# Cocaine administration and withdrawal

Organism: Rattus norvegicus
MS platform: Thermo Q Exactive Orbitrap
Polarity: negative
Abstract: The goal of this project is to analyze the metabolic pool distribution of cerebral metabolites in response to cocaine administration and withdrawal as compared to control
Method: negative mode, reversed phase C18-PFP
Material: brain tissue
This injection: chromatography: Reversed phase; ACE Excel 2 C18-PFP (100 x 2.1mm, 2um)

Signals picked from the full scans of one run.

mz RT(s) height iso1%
469.2 173 5.6e3 -
586.4 173 5.4e3 -
622.2 174 2.7e4 56
841.0 174 2.5e4 56
843.0 174 2.3e4 50
691.8 174 1.2e4 28
750.7 174 1.1e4 46
863.0 174 1.1e4 -
355.2 174 1.1e4 32
638.1 174 1.1e4 -
178.1 174 1.0e4 -
562.3 174 8.8e3 23
643.8 174 8.3e3 -
998.0 174 8.1e3 -
851.5 174 7.9e3 55
693.9 174 7.5e3 47
578.2 174 7.4e3 -
285.2 174 7.4e3 -
830.1 174 7.2e3 -
625.0 174 7.0e3 -
654.1 174 6.7e3 -
435.2 174 6.7e3 -
735.0 174 6.4e3 -
437.1 174 6.4e3 -
871.0 174 6.2e3 -
557.9 174 6.2e3 -
915.2 174 6.1e3 -
234.1 174 5.8e3 -
413.5 174 5.7e3 -
256.1 174 5.7e3 -
302.2 174 2.7e4 20
474.3 174 2.7e4 31
894.3 174 2.0e4 -
905.3 174 1.3e4 62
479.3 174 1.1e4 45
717.8 174 1.1e4 -
749.1 174 9.1e3 -
847.4 174 8.7e3 -
981.1 174 8.7e3 55
662.1 174 8.3e3 -
282.0 174 8.2e3 -
556.1 174 8.0e3 -
258.3 174 7.5e3 -
866.0 174 7.1e3 -
679.5 174 7.0e3 -
916.0 174 6.8e3 -
517.6 174 6.8e3 -
296.1 174 6.6e3 -
373.2 174 6.5e3 -
506.3 174 6.0e3 -
870.3 174 5.8e3 -
880.9 174 5.7e3 63
519.1 174 5.7e3 -
440.3 174 5.5e3 -
738.1 174 3.6e4 64
558.9 174 2.4e4 -
583.1 174 2.1e4 39
559.9 174 1.5e4 -
446.1 174 1.4e4 38
581.2 174 1.3e4 -
383.1 174 1.2e4 -
958.9 174 1.1e4 82
585.3 174 1.1e4 -
860.1 174 1.1e4 -
439.1 174 1.1e4 -
560.9 174 9.8e3 -
438.2 174 9.4e3 -
394.0 174 7.6e3 -
804.0 174 7.5e3 64
636.3 174 7.0e3 -
169.1 174 6.4e3 -
596.1 174 6.3e3 -
760.0 174 6.3e3 -
762.1 174 6.2e3 -
890.1 174 5.9e3 -
802.0 174 5.9e3 -
286.2 174 5.5e3 -
945.6 175 1.0e4 64
536.5 175 9.1e3 -
850.1 175 7.6e3 -
991.8 175 6.4e3 -
466.2 175 5.7e3 -
849.2 175 1.4e4 80
909.0 175 1.0e4 66
733.9 175 9.7e3 -
920.1 175 8.3e3 77
477.4 175 5.8e3 -
922.8 176 3.3e4 -
731.9 176 2.1e4 43
747.2 176 1.8e4 31
270.1 176 1.5e4 -
628.1 176 1.1e4 33
460.1 176 8.8e3 36
272.1 176 6.0e3 -
908.8 176 5.7e3 -
630.3 176 5.4e3 -
293.2 176 7.2e3 -
828.4 176 6.3e3 -
966.1 176 6.1e3 -
745.2 177 3.4e4 47
